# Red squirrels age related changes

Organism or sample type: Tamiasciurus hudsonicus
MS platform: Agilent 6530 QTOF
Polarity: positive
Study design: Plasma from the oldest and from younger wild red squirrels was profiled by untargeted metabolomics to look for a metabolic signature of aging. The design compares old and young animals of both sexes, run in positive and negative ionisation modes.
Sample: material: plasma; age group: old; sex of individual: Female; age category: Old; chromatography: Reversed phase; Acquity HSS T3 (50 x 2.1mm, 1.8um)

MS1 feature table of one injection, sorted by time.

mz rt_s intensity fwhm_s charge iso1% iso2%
238.091 1115 1.7e4 2 - - -
851.399 1115 1.5e4 4 1 47 13
302.215 1115 1.5e4 5 1 21 8
313.093 1115 1.5e4 5 1 22 -
261.185 1115 1.4e4 5 - - -
401.198 1115 6.5e3 5 - - -
446.255 1115 5.8e3 6 1 39 -
521.173 1115 5.2e3 6 1 32 -
716.418 1115 4.3e3 3 1 49 -
119.086 1115 3.8e3 6 - - -
475.170 1116 5.7e3 5 1 25 -
453.171 1116 4.6e3 6 - - -
227.084 1116 4.0e3 5 2 32 -
363.219 1117 3.2e3 8 - - -
373.202 1118 1.0e4 5 1 28 -
281.173 1119 1.2e4 28 - - -
143.961 1120 7.6e3 22 - - -
253.147 1120 4.0e3 2 - - -
179.143 1120 3.7e3 13 - - -
251.163 1121 1.6e4 22 - - -
349.233 1121 4.7e3 10 - - -
239.162 1121 4.1e3 7 - - -
199.169 1122 4.7e3 6 1 19 -
337.231 1122 4.0e3 7 - - -
294.203 1122 3.4e3 2 - - -
305.175 1124 4.3e3 15 - - -
211.169 1125 8.6e3 11 - - -
309.241 1126 1.1e4 5 1 20 -
477.296 1126 3.5e3 4 - - -
192.110 1126 6.2e3 12 2 24 -
237.151 1126 5.3e3 5 - - -
362.290 1127 7.7e3 7 - - -
187.133 1127 4.5e3 6 1 15 -
155.106 1127 4.3e3 5 - - -
331.196 1128 3.4e3 4 1 27 -
293.210 1129 8.6e3 10 - - -
361.202 1129 4.3e3 11 - - -
261.149 1130 3.7e3 5 1 21 -
296.222 1130 3.3e3 10 - - -
351.216 1130 1.7e4 13 1 23 -
304.300 1130 1.3e4 7 1 27 -
576.330 1131 7.6e3 6 1 34 17
325.235 1131 3.3e3 5 1 22 -
365.231 1132 1.7e4 6 1 23 -
311.222 1132 1.0e4 8 1 24 -
435.237 1132 8.7e3 17 1 30 24
333.205 1132 1.5e4 9 1 21 -
227.165 1132 8.4e3 5 - - -
293.212 1132 8.4e3 7 1 23 -
195.130 1132 3.6e3 3 - - -
389.231 1133 1.4e4 8 1 24 -
349.232 1133 6.3e3 9 - - -
357.203 1133 6.3e3 7 1 34 22
357.207 1133 5.9e3 5 1 36 23
358.295 1135 4.7e3 6 1 35 -
243.136 1135 1.7e4 6 1 15 -
221.154 1135 5.5e3 7 - - -
363.217 1136 5.0e3 20 1 34 -
295.227 1136 1.3e4 5 1 24 -
277.214 1136 3.6e3 11 - - -
510.319 1140 4.1e3 9 1 36 -
310.238 1140 4.1e3 7 - - -
244.227 1141 5.7e3 5 1 17 -
155.109 1141 3.5e3 4 - - -
151.147 1141 3.4e3 6 - - -
369.249 1141 3.3e3 5 - - -
135.117 1141 1.3e4 5 1 15 -
309.238 1141 1.2e4 4 - - -
331.195 1141 5.7e3 5 - - -
311.156 1141 4.8e3 5 - - -
144.586 1141 4.2e3 5 - - -
121.099 1141 3.6e3 5 - - -
223.206 1142 1.6e4 5 1 21 -
153.127 1142 1.1e4 5 1 14 -
330.264 1143 8.8e3 5 - - -
253.179 1143 3.3e3 7 1 23 -
550.315 1144 5.8e3 6 1 39 17
461.323 1144 3.8e3 4 - - -
241.182 1144 3.6e3 6 1 15 -
375.222 1144 3.4e3 15 - - -
479.337 1145 1.1e4 5 1 34 9
519.330 1145 1.1e4 5 - - -
307.193 1145 5.3e3 11 - - -
353.230 1145 4.7e3 31 - - -
319.197 1145 5.2e3 4 - - -
237.151 1146 5.7e3 5 - - -
321.177 1146 5.4e3 17 - - -
267.164 1146 4.6e3 8 - - -
291.161 1146 7.3e3 4 1 19 -
355.243 1146 3.7e3 4 - - -
365.231 1147 1.9e4 6 1 22 -
167.143 1147 6.7e3 5 1 14 -
333.211 1147 4.5e3 5 - - -
391.222 1148 4.7e3 3 1 30 -
295.221 1148 4.6e3 2 - - -
343.228 1148 3.7e3 6 1 31 -
333.207 1149 4.7e3 11 1 25 -
227.165 1149 6.9e3 7 - - -
447.285 1149 3.9e3 5 - - -
381.227 1149 3.8e3 13 1 32 -
370.296 1150 8.0e3 5 - - -
309.235 1150 5.1e3 4 1 28 -
331.215 1150 4.5e3 8 1 31 -
276.196 1151 6.0e3 6 - - -
390.236 1151 4.6e3 10 - - -
267.167 1151 3.5e3 5 - - -
349.235 1152 8.0e3 9 1 23 -
155.107 1152 3.3e3 4 - - -
343.296 1153 1.4e4 5 1 25 -
357.206 1153 6.3e3 7 1 31 -
97.970 1153 6.3e3 135 - - -
362.291 1153 4.5e3 6 - - -
295.209 1154 4.2e3 5 - - -
265.177 1155 5.0e3 12 - - -
347.220 1155 8.4e3 6 1 28 -
325.237 1155 4.1e3 4 - - -
363.217 1156 5.8e3 22 - - -
325.233 1156 3.7e3 7 - - -
167.143 1156 1.6e4 5 1 13 -
223.206 1157 1.4e4 5 1 17 -
135.117 1157 1.1e4 5 1 15 -
153.127 1157 9.2e3 5 1 13 -
353.230 1157 6.3e3 8 1 25 -
244.228 1157 5.7e3 5 - - -
311.160 1157 4.8e3 5 - - -
121.098 1157 3.7e3 5 - - -
209.190 1157 1.7e4 5 1 18 -
144.586 1157 3.4e3 6 - - -
576.331 1158 5.6e3 6 1 41 -
395.209 1158 5.3e3 5 - - -
167.013 1158 6.5e3 489 - - -
337.231 1158 6.0e3 25 - - -
421.248 1158 3.7e3 4 - - -
387.216 1159 2.0e4 6 1 24 -
158.998 1160 1.1e4 466 - - -
297.232 1160 3.2e3 5 - - -
389.231 1161 2.0e4 12 1 23 -
578.345 1162 5.3e3 11 1 38 -
281.175 1162 5.2e3 4 - - -
299.163 1162 1.2e4 4 - - -
294.207 1162 3.2e3 5 - - -
253.178 1163 6.3e3 10 1 18 -
265.174 1164 3.7e3 7 - - -
349.235 1164 8.0e3 12 - - -
456.261 1165 5.0e3 5 - - -
325.235 1165 3.9e3 8 - - -
373.203 1165 3.8e3 4 - - -
461.217 1165 1.6e4 5 1 28 -
137.061 1165 6.4e3 5 1 11 -
331.222 1165 5.5e3 6 1 29 -
239.096 1165 3.6e3 5 - - -
439.241 1166 6.7e3 6 - - -
400.305 1166 3.4e3 5 - - -
534.320 1166 1.5e4 13 - - -
403.213 1166 3.5e3 10 1 36 -
263.197 1166 3.4e3 4 - - -
299.201 1168 1.3e4 4 1 22 9
295.216 1168 3.5e3 6 - - -
576.330 1169 4.4e3 6 1 40 -
347.221 1169 1.1e4 9 1 28 -
267.160 1170 7.6e3 3 - - -
409.257 1170 1.6e4 6 1 25 -
331.200 1171 4.9e3 4 1 27 -
371.258 1171 6.3e3 5 1 34 -
429.263 1171 4.3e3 5 1 38 -
235.168 1171 3.7e3 8 - - -
363.216 1173 1.8e4 6 1 22 -
265.173 1173 3.7e3 3 - - -
419.219 1174 3.9e3 4 - - -
512.335 1174 9.7e3 5 1 28 -
277.210 1175 3.5e3 3 - - -
336.225 1175 7.0e3 8 - - -
359.219 1175 5.1e3 6 - - -
301.216 1175 4.4e3 6 1 26 -
566.344 1175 3.7e3 7 1 56 -
351.217 1177 1.2e4 7 1 22 -
319.208 1177 3.9e3 9 - - -
303.159 1178 6.9e3 5 1 22 -
373.206 1178 4.5e3 5 1 32 -
265.177 1178 5.2e3 7 1 24 -
537.334 1179 3.9e3 20 1 25 -
293.212 1179 2.1e4 10 1 23 -
387.215 1179 1.8e4 6 1 25 -
365.231 1180 1.3e4 8 1 27 -
556.302 1180 1.2e4 5 1 35 -
286.637 1180 9.5e3 5 - - -
391.246 1181 1.1e4 6 1 25 -
566.325 1181 3.4e3 4 - - -
565.306 1181 7.2e3 4 - - -
419.272 1185 4.6e3 5 - - -
513.321 1186 3.8e3 6 - - -
291.196 1186 1.8e4 6 1 21 -
513.316 1186 3.6e3 4 - - -
479.336 1187 4.8e3 5 1 44 -
267.194 1187 8.9e3 5 - - -
227.200 1187 6.4e3 5 1 19 -
315.230 1188 3.2e3 4 - - -
435.211 1188 1.2e4 4 1 28 -
237.184 1188 3.6e3 7 - - -
347.218 1189 9.2e3 6 1 26 -
359.238 1189 1.7e4 4 1 20 -
277.183 1189 1.3e4 5 1 17 -
354.281 1189 5.9e3 5 - - -
268.170 1189 4.4e3 2 - - -
267.664 1190 1.2e4 5 - - -
294.623 1190 6.4e3 7 - - -
286.638 1190 2.0e4 8 2 30 -
357.205 1191 1.1e4 5 1 21 -
294.122 1191 4.0e3 7 - - -
221.152 1191 3.9e3 5 1 25 -
235.169 1191 1.5e4 5 1 19 -
317.212 1191 3.4e3 8 1 27 -
249.153 1192 4.8e3 4 - - -
389.231 1194 1.6e4 5 1 25 -
492.274 1195 5.9e3 7 1 34 -
578.346 1196 1.0e4 8 1 32 -
366.235 1196 5.3e3 11 - - -
391.240 1197 6.8e3 5 - - -
265.179 1198 6.3e3 5 - - -
351.220 1198 5.0e3 14 - - -
264.129 1198 3.4e3 4 - - -
411.250 1198 4.5e3 4 - - -
185.153 1198 4.0e3 5 - - -
278.639 1199 5.5e3 5 - - -
389.245 1199 1.3e4 3 - - -
287.643 1199 5.3e3 5 2 34 -
301.182 1199 3.5e3 3 - - -
407.241 1200 2.0e4 5 1 24 -
518.325 1200 1.2e4 5 - - -
367.252 1200 8.9e3 3 1 28 -
580.346 1200 5.4e3 4 - - -
465.345 1200 1.4e4 5 1 28 -
349.236 1200 6.5e3 13 1 29 -
519.321 1200 5.6e3 5 - - -
443.276 1200 5.6e3 5 - - -
923.621 1200 4.3e3 3 1 65 -
446.335 1201 3.5e3 5 - - -
351.227 1201 5.3e3 5 - - -
385.270 1201 4.9e3 6 1 28 -
597.332 1201 3.7e3 6 - - -
299.121 1201 3.4e3 5 - - -
691.443 1201 3.4e3 3 - - -
598.322 1201 3.3e3 6 1 37 -
961.698 1202 1.6e4 4 1 69 24
606.333 1202 1.1e4 6 1 41 17
463.342 1202 8.6e3 5 - - -
622.306 1202 7.1e3 6 1 46 -
612.295 1202 4.1e3 7 - - -
339.251 1202 3.5e3 5 - - -
624.314 1202 3.4e3 5 1 53 -
445.332 1202 9.4e3 5 - - -
363.224 1202 4.6e3 11 - - -
464.335 1202 4.1e3 4 - - -
691.434 1202 3.7e3 3 - - -
379.243 1202 3.7e3 8 - - -
319.203 1202 3.3e3 5 - - -
435.239 1203 6.4e3 9 1 31 32
387.216 1203 1.4e4 7 1 25 -
476.279 1204 3.6e3 6 1 50 -
155.107 1205 3.5e3 4 - - -
372.311 1206 6.3e3 4 - - -
286.637 1206 1.6e4 4 - - -
287.143 1206 4.8e3 5 - - -
294.623 1206 4.5e3 5 2 40 -
294.121 1206 3.6e3 4 - - -
373.278 1206 3.4e3 5 - - -
464.284 1207 8.5e3 9 - - -
522.287 1207 4.3e3 8 - - -
349.172 1208 8.9e3 4 - - -
175.089 1208 1.2e4 5 2 25 -
195.603 1208 4.7e3 5 - - -
396.163 1208 4.1e3 10 - - -
356.278 1208 4.0e3 6 - - -
355.189 1208 3.2e3 5 - - -
558.318 1209 1.7e4 5 1 31 -
518.325 1209 1.5e4 5 1 36 12
287.644 1209 4.5e3 8 2 29 -
355.185 1209 3.6e3 6 - - -
690.398 1209 3.5e3 15 - - -
278.640 1209 4.0e3 4 - - -
379.245 1210 4.2e3 6 1 33 -
393.256 1210 4.1e3 13 1 30 -
323.222 1210 5.8e3 8 1 28 -
363.218 1210 5.2e3 7 - - -
432.332 1211 5.9e3 5 - - -
129.054 1212 1.1e4 4 - - -
492.271 1212 4.7e3 5 1 34 -
259.191 1212 1.0e4 5 1 18 -
147.065 1212 8.2e3 4 - - -
221.154 1212 4.2e3 5 - - -
249.185 1213 9.0e3 5 1 19 -
591.386 1213 6.1e3 4 1 42 19
365.141 1213 4.9e3 5 - - -
349.231 1213 4.6e3 10 - - -
301.217 1214 4.7e3 5 1 28 -
313.232 1214 4.6e3 6 - - -
406.171 1214 4.0e3 8 - - -
408.178 1214 3.6e3 6 - - -
211.134 1214 9.3e3 5 1 20 -
355.191 1214 4.3e3 5 - - -
196.610 1214 3.7e3 7 - - -
330.264 1215 1.1e4 6 - - -
155.107 1215 4.5e3 7 - - -
213.154 1215 3.7e3 3 - - -
154.563 1215 3.4e3 4 2 28 -
227.166 1215 1.1e4 4 - - -
277.216 1215 9.4e3 6 1 20 -
351.196 1215 7.8e3 5 1 27 -
195.138 1215 6.9e3 6 - - -
309.240 1215 5.1e3 6 - - -
263.166 1215 5.0e3 6 1 21 -
367.157 1215 3.4e3 6 - - -
176.096 1216 3.8e3 6 - - -
155.137 1216 3.2e3 5 - - -
445.294 1216 5.4e3 6 1 31 -
357.206 1216 4.1e3 10 - - -
267.194 1217 4.4e3 10 1 20 -
518.325 1217 9.7e3 5 1 33 10
278.640 1217 5.8e3 5 - - -
559.325 1217 3.8e3 4 - - -
225.152 1219 4.5e3 4 - - -
140.993 1219 3.2e3 22 - - -
397.225 1220 3.3e3 5 - - -
179.143 1221 1.0e4 6 1 14 -
635.378 1221 4.4e3 6 1 41 -
577.373 1221 3.4e3 6 - - -
419.242 1221 1.0e4 9 1 27 -
325.198 1221 5.0e3 3 - - -
704.412 1221 3.3e3 12 - - -
421.252 1222 4.7e3 7 - - -
391.246 1224 1.8e4 12 1 23 -
221.155 1224 6.8e3 5 1 14 -
369.230 1224 5.5e3 6 - - -
578.351 1225 3.9e3 6 1 36 20
404.264 1225 6.2e3 5 - - -
369.227 1225 5.8e3 4 - - -
244.226 1225 4.8e3 6 1 23 -
266.210 1225 4.3e3 5 - - -
539.351 1225 4.0e3 6 1 26 -
379.246 1226 9.6e3 6 1 26 -
244.228 1226 4.9e3 5 - - -
560.331 1226 6.0e3 16 - - -
255.196 1226 5.3e3 5 - - -
295.199 1226 4.3e3 2 - - -
325.238 1227 1.4e4 5 1 27 -
291.195 1227 8.4e3 8 1 19 -
307.226 1227 6.2e3 6 1 25 -
360.274 1227 6.1e3 6 - - -
343.237 1228 6.9e3 3 1 25 -
333.210 1228 5.7e3 8 - - -
393.234 1229 6.9e3 9 1 32 -
187.133 1230 4.9e3 6 1 16 -
503.334 1230 4.1e3 6 - - -
376.306 1230 9.1e3 7 - - -
345.204 1231 9.0e3 5 1 26 -
241.181 1231 6.7e3 6 1 19 -
287.646 1231 9.4e3 11 - - -
323.221 1231 5.5e3 11 - - -
332.331 1231 3.7e3 8 - - -
205.195 1232 2.1e4 5 1 16 -
416.266 1232 8.6e3 5 1 35 -
200.201 1232 7.7e3 6 1 16 -
109.065 1232 4.4e3 5 - - -
363.220 1233 4.4e3 6 1 28 -
295.225 1233 3.8e3 10 - - -
186.981 1233 3.3e3 8 - - -
277.189 1235 3.2e3 3 - - -
428.275 1236 1.2e4 4 - - -
447.247 1236 8.6e3 6 1 31 -
463.220 1236 7.1e3 4 1 34 61
428.771 1236 6.6e3 4 - - -
855.541 1236 5.4e3 5 1 52 26
834.608 1236 4.9e3 4 1 53 -
215.120 1236 4.2e3 5 2 36 -
493.254 1236 3.9e3 6 - - -
489.238 1236 3.9e3 6 - - -
632.407 1236 3.9e3 3 2 73 -
871.501 1236 3.6e3 4 1 49 -
244.639 1236 1.3e4 6 2 36 -
799.567 1236 4.3e3 4 1 58 -
491.787 1236 4.3e3 4 2 79 -
831.597 1237 3.8e3 3 1 56 -
288.149 1237 3.4e3 11 - - -
301.217 1237 8.9e3 6 1 19 -
853.578 1237 7.8e3 4 1 51 -
405.297 1237 4.3e3 4 1 33 -
163.076 1237 3.6e3 10 - - -
365.137 1238 1.7e4 10 1 23 -
387.288 1238 1.3e4 5 1 36 -
758.423 1238 3.9e3 12 1 48 -
309.243 1238 2.0e4 6 1 23 -
445.293 1238 1.4e4 4 1 26 -
343.247 1238 4.1e3 15 - - -
360.274 1239 7.7e3 7 - - -
262.181 1240 7.9e3 4 - - -
359.220 1241 1.0e4 5 - - -
706.427 1241 5.7e3 12 - - -
421.253 1241 3.2e3 11 1 29 -
319.227 1241 1.4e4 6 1 24 12
339.195 1241 4.6e3 4 1 30 -
